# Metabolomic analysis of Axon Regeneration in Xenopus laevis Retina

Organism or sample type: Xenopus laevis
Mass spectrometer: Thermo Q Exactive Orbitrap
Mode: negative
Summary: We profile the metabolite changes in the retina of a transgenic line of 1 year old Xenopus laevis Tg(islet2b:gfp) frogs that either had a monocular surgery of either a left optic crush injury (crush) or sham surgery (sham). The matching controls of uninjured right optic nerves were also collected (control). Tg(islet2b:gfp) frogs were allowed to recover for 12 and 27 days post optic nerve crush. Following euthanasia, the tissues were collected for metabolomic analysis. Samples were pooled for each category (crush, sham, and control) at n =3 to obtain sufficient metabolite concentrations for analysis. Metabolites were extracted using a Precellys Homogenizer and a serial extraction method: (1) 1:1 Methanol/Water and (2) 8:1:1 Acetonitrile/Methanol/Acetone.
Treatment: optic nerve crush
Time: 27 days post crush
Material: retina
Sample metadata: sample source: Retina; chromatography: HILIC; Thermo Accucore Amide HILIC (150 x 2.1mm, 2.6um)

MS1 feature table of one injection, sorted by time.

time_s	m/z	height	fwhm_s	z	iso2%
185	208.8266	1.6e4	4	-	-
185	224.0773	1.6e4	5	-	-
185	789.4344	1.6e4	6	-	-
185	287.0784	1.5e4	5	-	-
185	243.7553	1.5e4	7	-	-
185	169.8735	1.4e4	7	-	-
185	293.1765	1.4e4	5	-	-
185	129.0549	1.4e4	6	-	-
185	238.0932	1.4e4	5	-	-
185	165.9025	1.4e4	5	-	-
185	423.2077	1.3e4	5	-	-
185	130.9557	1.3e4	10	-	-
185	316.9483	1.3e4	8	-	-
185	144.0559	1.3e4	5	-	-
185	210.8838	1.3e4	5	-	-
185	405.2050	1.2e4	6	-	-
185	302.0287	1.2e4	7	-	-
185	302.0918	1.2e4	4	-	-
185	308.1717	1.2e4	6	-	-
185	171.8704	1.1e4	7	-	-
185	348.0107	1.1e4	5	-	-
185	245.7928	1.1e4	5	-	-
185	138.0188	1.1e4	4	-	-
185	419.2210	1.1e4	5	-	-
185	131.9894	1.1e4	5	-	-
185	167.9005	1.0e4	5	-	-
185	157.0630	9.1e3	6	-	-
185	311.9560	8.9e3	5	-	-
186	82.9707	1.4e5	10	-	-
187	190.9279	1.6e5	3	1	31
187	136.8609	1.2e5	5	-	-
187	105.0182	7.6e4	6	-	-
187	107.9927	4.4e4	6	-	-
187	139.0010	2.9e4	3	-	-
187	437.6877	1.1e4	3	-	-
188	137.0082	5.0e4	4	-	-
188	114.0164	1.2e4	9	-	-
188	87.7174	1.1e4	3	-	-
188	75.0075	9.9e3	8	-	-
188	345.9825	9.0e3	8	-	-
192	156.0554	2.1e4	9	-	-
192	112.9865	1.9e4	15	-	-
192	112.9827	1.8e4	7	-	-
192	112.9871	9.7e3	8	-	-
193	212.9788	2.0e5	10	-	-
193	194.9881	3.8e4	19	-	-
193	498.2803	1.6e4	8	-	-
193	484.2643	1.1e4	13	-	-
195	82.9707	2.4e5	7	-	-
195	441.6817	2.3e5	4	-	-
195	257.8194	2.2e5	5	-	-
195	232.1091	1.9e5	4	1	-
195	260.1407	1.9e5	5	1	-
195	138.8592	1.9e5	5	-	-
195	180.8990	1.9e5	5	-	-
195	158.8459	1.9e5	4	-	-
195	157.8704	1.8e5	5	-	-
195	255.8223	1.7e5	5	-	-
195	170.8702	1.7e5	3	-	-
195	439.6847	1.6e5	4	-	-
195	165.0005	1.6e5	5	-	-
195	345.1838	1.6e5	4	1	-
195	305.9635	1.5e5	3	-	-
195	148.0065	1.4e5	4	-	-
195	246.1249	1.4e5	4	1	-
195	386.0750	1.3e5	5	1	-
195	159.8687	1.2e5	5	-	-
195	443.6787	1.2e5	5	-	-
195	307.9610	1.1e5	4	-	-
195	172.8672	1.1e5	4	-	-
195	146.9377	1.0e5	4	-	-
195	191.8546	9.0e4	4	-	-
195	209.8334	8.9e4	3	-	-
195	437.6878	8.8e4	4	-	-
195	298.0967	8.2e4	5	-	-
195	259.8165	7.9e4	4	-	-
195	250.1118	7.8e4	5	-	-
195	221.8523	7.4e4	3	-	-
195	231.0709	7.2e4	4	-	-
195	219.8552	7.1e4	3	-	-
195	182.8961	6.9e4	4	-	-
195	328.1283	6.8e4	5	1	-
195	102.9557	6.5e4	3	-	-
195	270.0655	6.3e4	4	-	-
195	222.0801	6.3e4	5	-	-
195	300.0315	6.3e4	4	-	-
195	123.9010	6.2e4	5	-	-
195	189.9310	6.0e4	5	-	-
195	178.8149	5.7e4	5	-	-
195	314.1127	5.7e4	5	-	-
195	126.9349	5.7e4	9	-	-
195	185.8652	5.6e4	5	-	-
195	284.0812	5.6e4	5	-	-
195	469.7130	5.5e4	4	-	-
195	471.7097	5.2e4	5	-	-
195	445.6758	5.0e4	5	-	-
195	224.8033	5.0e4	6	-	-
195	214.8797	4.9e4	6	-	-
195	219.0906	4.9e4	5	-	-
195	178.8797	4.8e4	6	-	-
195	153.9913	4.7e4	5	-	-
195	142.8958	4.4e4	5	-	-
195	321.1031	4.4e4	4	-	-
195	218.8170	4.3e4	4	-	-
195	182.9880	4.2e4	4	-	-
195	176.8167	4.1e4	5	-	-
195	188.9326	4.1e4	4	-	-
195	192.0509	4.0e4	4	-	-
195	277.1309	3.8e4	4	-	-
195	204.9436	3.8e4	4	-	-
195	467.7159	3.8e4	4	-	-
195	249.0995	3.8e4	4	-	-
195	105.9593	3.4e4	4	-	-
195	110.9989	3.4e4	6	-	-
195	88.0028	3.4e4	6	-	-
195	126.8800	3.4e4	5	-	-
195	264.1357	3.4e4	4	-	-
195	423.2078	3.3e4	3	-	-
195	223.7985	3.3e4	4	-	-
195	263.1153	3.3e4	5	-	-
195	162.9021	3.2e4	5	-	-
195	140.9118	3.2e4	4	-	-
195	179.9022	3.1e4	5	-	-
195	121.0033	3.1e4	5	-	-
195	220.8140	3.1e4	5	-	-
195	257.0467	2.9e4	4	-	-
195	243.7552	2.8e4	5	-	-
195	210.8236	2.8e4	6	-	-
195	118.0036	2.7e4	6	-	-
195	141.8672	2.7e4	5	-	-
195	209.0613	2.7e4	5	-	-
195	159.8779	2.7e4	6	-	-
195	236.0805	2.6e4	6	-	-
195	368.0843	2.6e4	5	-	-
195	119.9928	2.5e4	4	-	-
195	118.9298	2.5e4	3	-	-
195	135.0749	2.5e4	6	-	-
195	130.9557	2.5e4	4	-	-
195	180.8780	2.5e4	6	-	-
195	302.0286	2.4e4	4	-	-
195	239.7603	2.4e4	5	-	-
195	174.8642	2.4e4	6	-	-
195	335.9987	2.4e4	5	-	-
195	208.8265	2.3e4	5	-	-
195	226.8009	2.3e4	5	-	-
195	252.1089	2.3e4	5	-	-
195	258.9160	2.3e4	7	-	-
195	177.8441	2.1e4	6	-	-
195	131.0351	2.1e4	6	-	-
195	265.1481	2.0e4	9	-	-
195	159.8444	2.0e4	6	-	-
195	211.8055	2.0e4	4	-	-
195	125.8981	2.0e4	5	-	-
195	75.0075	2.0e4	5	-	-
195	138.0046	1.9e4	5	-	-
195	249.9420	1.9e4	5	-	-
195	238.0931	1.9e4	6	-	-
195	224.0772	1.9e4	5	-	-
195	169.8735	1.8e4	6	-	-
195	429.1453	1.8e4	5	-	-
195	272.0625	1.6e4	3	-	-
195	129.0547	1.6e4	5	-	-
195	252.0143	1.6e4	6	-	-
195	144.8940	1.5e4	7	-	-
195	144.9765	1.5e4	8	-	-
195	225.8970	1.5e4	7	-	-
195	128.8770	1.5e4	8	-	-
195	224.8268	1.4e4	5	-	-
195	203.8441	1.4e4	5	-	-
195	157.0592	1.4e4	5	-	-
195	161.8491	1.3e4	6	-	-
195	145.9408	1.3e4	7	-	-
195	238.8582	1.3e4	7	-	-
195	171.8703	1.3e4	5	-	-
195	300.0932	1.2e4	8	-	-
195	248.8871	1.2e4	5	-	-
195	144.0559	1.1e4	8	-	-
195	129.0183	1.1e4	8	-	-
195	108.9345	1.1e4	7	-	-
195	165.9027	1.0e4	7	-	-
195	131.9893	1.0e4	7	-	-
195	243.7957	1.0e4	6	-	-
195	432.0968	1.0e4	6	-	-
195	100.9038	9.4e3	5	-	-
195	87.7079	9.1e3	8	-	-
195	87.7101	9.0e3	6	-	-
195	258.8192	8.9e3	9	-	-
196	105.0182	1.9e5	4	1	-
196	180.9725	9.6e4	4	-	-
196	421.2270	8.6e4	8	-	-
196	293.0896	7.5e4	4	-	-
196	107.9927	7.2e4	5	-	-
196	248.9606	6.2e4	4	-	-
196	139.0010	6.0e4	5	-	-
196	206.0125	6.0e4	5	-	-
196	336.0782	5.8e4	5	-	-
196	228.9939	4.9e4	6	-	-
196	236.0959	4.5e4	6	-	-
196	300.0972	4.3e4	4	-	-
196	418.0812	4.2e4	4	1	-
196	309.9587	3.4e4	4	-	-
196	325.1846	3.0e4	9	1	-
196	164.0041	2.8e4	5	-	-
196	594.3227	2.6e4	8	1	-
196	89.0232	2.6e4	6	-	-
196	128.9319	2.5e4	12	-	-
196	318.0874	2.5e4	6	-	-
196	298.9432	2.4e4	6	-	-
196	182.0219	2.4e4	5	-	-
196	352.0730	2.2e4	5	-	-
196	438.2436	2.2e4	6	-	-
196	92.9268	2.1e4	6	-	-
196	316.9482	2.1e4	6	-	-
196	311.1689	2.1e4	10	-	-
196	287.0783	2.1e4	4	-	-
196	789.3943	1.8e4	8	-	-
196	241.7578	1.8e4	6	-	-
196	264.9346	1.7e4	8	-	-
196	87.7114	1.4e4	6	-	-
196	138.0187	1.4e4	6	-	-
196	179.8413	1.4e4	7	-	-
196	98.9057	1.4e4	10	-	-
196	150.9407	1.3e4	6	-	-
196	433.2362	1.2e4	8	-	-
196	213.8025	1.2e4	5	-	-
196	225.7956	1.1e4	5	-	-
196	413.6502	1.1e4	6	-	-
196	405.2049	1.1e4	7	-	-
196	115.0026	1.1e4	4	-	-
196	222.8297	1.0e4	6	-	-
196	518.0750	9.5e3	14	-	-
196	126.9040	9.0e3	15	-	-
197	172.0923	6.0e4	5	-	-
197	125.8992	1.4e4	6	-	-
197	339.2001	1.3e4	21	1	-
197	87.7127	1.3e4	5	-	-
197	160.8379	1.3e4	9	-	-
197	87.7137	1.1e4	6	-	-
197	117.0196	9.1e3	5	-	-
199	68.9944	6.0e4	20	-	-
199	112.9823	1.5e4	16	-	-
205	257.8194	1.1e5	6	-	-
205	255.8223	1.1e5	6	-	-
205	391.1894	7.9e4	12	-	-
205	383.1577	2.6e4	5	-	-
205	92.9269	1.6e4	4	-	-
205	247.1282	1.2e4	3	-	-
205	108.9009	1.0e4	4	-	-
206	259.8165	3.4e4	6	-	-
207	193.8152	2.0e5	7	-	-
207	158.8460	1.2e5	6	-	-
207	156.0560	9.1e4	4	-	-
207	148.0066	9.1e4	5	-	-
207	128.9587	9.0e4	4	-	-
207	165.0005	8.5e4	17	-	-
207	198.8080	8.2e4	7	-	-
207	159.8688	7.4e4	3	-	-
207	80.9736	7.2e4	8	-	-
207	345.1838	6.4e4	6	1	-
207	135.9701	5.8e4	7	-	-
207	180.9728	5.2e4	4	-	-
207	166.8326	5.1e4	6	-	-
207	439.6849	5.0e4	7	-	-
207	189.9311	5.0e4	5	-	-
207	221.8525	3.8e4	6	-	-
207	139.0011	3.7e4	5	-	-
207	219.8554	3.3e4	6	-	-
207	248.9609	2.6e4	4	-	-
207	284.0812	2.6e4	6	-	-
207	203.7988	2.6e4	7	-	-
207	293.0897	2.6e4	7	-	-
207	231.0710	2.5e4	7	-	-
207	437.6880	2.2e4	7	-	-
207	159.8445	1.5e4	8	-	-
207	158.0716	1.3e4	5	-	-
207	197.8018	1.2e4	7	-	-
207	138.0047	1.2e4	17	-	-
207	287.0786	1.1e4	6	-	-
207	202.8023	1.0e4	8	-	-
207	177.8443	1.0e4	12	-	-
207	115.0026	8.8e3	8	-	-
208	105.0182	1.8e5	6	-	-
208	180.8991	1.2e5	3	-	-
208	155.9697	1.0e5	8	-	-
208	107.9847	3.2e4	10	-	-
208	136.9088	2.5e4	8	-	-
208	128.8771	1.5e4	22	-	-
208	188.8610	1.4e4	5	-	-
208	194.9148	1.1e4	18	-	-
208	100.9030	9.0e3	8	-	-
209	137.0081	7.9e4	6	-	-
211	123.9010	2.4e5	7	-	-
211	125.8992	1.2e5	12	-	-
211	146.9377	7.7e4	7	-	-
211	157.9668	3.0e4	14	-	-
211	164.0040	2.0e4	13	-	-
211	246.8050	1.9e4	9	-	-
211	244.8068	1.8e4	9	-	-
211	261.1440	1.0e4	15	-	-
211	152.9246	1.0e4	12	-	-
211	214.8326	9.8e3	7	-	-
211	100.9038	9.0e3	6	-	-
211	433.2362	9.0e3	13	-	-
212	118.0135	8.7e4	8	-	-
212	227.7936	8.0e4	10	-	-
212	125.8981	7.4e4	14	-	-
212	300.0971	1.7e4	16	-	-
212	314.7294	1.5e4	6	-	-
212	98.9056	1.3e4	14	-	-
212	224.8267	1.3e4	12	-	-
213	105.0182	2.3e5	5	-	-
213	189.9310	1.1e5	4	-	-
213	127.8963	3.3e4	12	-	-
213	312.7314	2.5e4	7	-	-
213	229.7909	1.7e4	12	-	-
213	310.7335	1.6e4	6	-	-
213	144.8927	1.4e4	17	-	-
213	258.9848	1.3e4	8	-	-
213	129.9748	1.2e4	6	-	-
213	306.9668	1.1e4	15	-	-
213	181.8993	1.0e4	13	-	-
213	212.8343	9.5e3	8	-	-
213	267.7482	9.2e3	8	-	-
213	308.9645	9.1e3	10	-	-
214	235.9259	1.4e5	9	-	-
214	249.9418	5.4e4	8	-	-
214	188.9326	4.3e4	10	-	-
214	168.9887	2.0e4	14	-	-
214	225.8970	1.6e4	5	-	-
214	194.9238	1.5e4	18	-	-
214	207.9307	9.5e3	10	-	-
214	233.9306	9.5e3	13	-	-
215	146.9377	1.6e5	7	-	-
215	204.9437	8.5e4	14	-	-
215	142.8957	5.0e4	15	-	-
215	336.8591	2.7e4	6	-	-
215	178.9766	2.5e4	12	-	-
215	258.9160	2.5e4	10	-	-
215	144.8940	2.4e4	15	-	-
215	207.9182	1.7e4	15	-	-
215	191.9284	1.3e4	12	-	-
215	215.8681	1.2e4	13	-	-
215	262.9761	1.1e4	13	-	-
216	158.9902	2.4e5	7	1	-
216	107.9927	4.5e4	14	-	-
216	208.9874	9.8e3	10	-	-
218	138.8592	2.6e5	10	-	-
218	180.8990	2.3e5	10	-	-
218	172.0835	2.0e5	6	-	-
218	172.0911	1.9e5	4	1	17
218	205.8393	1.8e5	7	-	-
218	170.8701	1.8e5	4	-	-
218	172.0841	1.8e5	4	-	-
218	207.8364	1.7e5	10	-	-
218	189.9310	1.6e5	4	-	-
218	307.9609	1.2e5	4	-	-
218	391.1893	1.1e5	4	-	-
218	191.8546	1.1e5	4	-	-
218	172.8671	1.1e5	10	-	-
218	305.9635	1.0e5	14	-	-
218	232.1090	9.5e4	4	1	-
218	260.1406	9.1e4	4	-	-
218	214.8796	8.7e4	4	-	-
218	246.1248	7.9e4	4	-	-
218	182.8961	7.5e4	10	-	-
218	176.8167	7.3e4	10	-	-
218	178.8149	7.2e4	16	-	-
218	172.0904	7.1e4	13	-	-
218	201.1222	6.8e4	4	-	-
218	192.9284	6.0e4	6	-	-
218	209.8334	5.9e4	7	-	-
218	135.9701	5.8e4	12	-	-
218	185.8651	5.8e4	4	-	-
218	228.9939	4.7e4	15	-	-
218	224.8034	4.0e4	18	-	-
218	179.9022	3.9e4	15	-	-
218	383.1575	3.8e4	6	-	-
218	126.8799	3.7e4	4	-	-
218	210.8236	3.5e4	6	-	-
218	219.0906	3.5e4	8	-	-
218	293.0897	3.5e4	10	-	-
218	336.0782	3.4e4	8	-	-
218	182.9879	3.4e4	9	-	-
218	132.8696	3.4e4	10	-	-
218	309.9586	3.4e4	12	-	-
218	159.8780	3.1e4	7	-	-
218	141.8671	3.0e4	4	-	-
218	270.0654	3.0e4	9	-	-
218	145.9408	2.9e4	16	-	-
218	226.8015	2.9e4	4	-	-
218	321.1030	2.9e4	6	-	-
218	132.8641	2.9e4	6	-	-
218	231.9315	2.9e4	9	-	-
218	314.1126	2.8e4	6	-	-
218	157.8623	2.7e4	6	-	-
218	222.8296	2.6e4	6	-	-
218	162.9021	2.6e4	8	-	-
218	159.8592	2.6e4	4	-	-
218	165.8357	2.4e4	6	-	-
218	216.8768	2.3e4	6	-	-
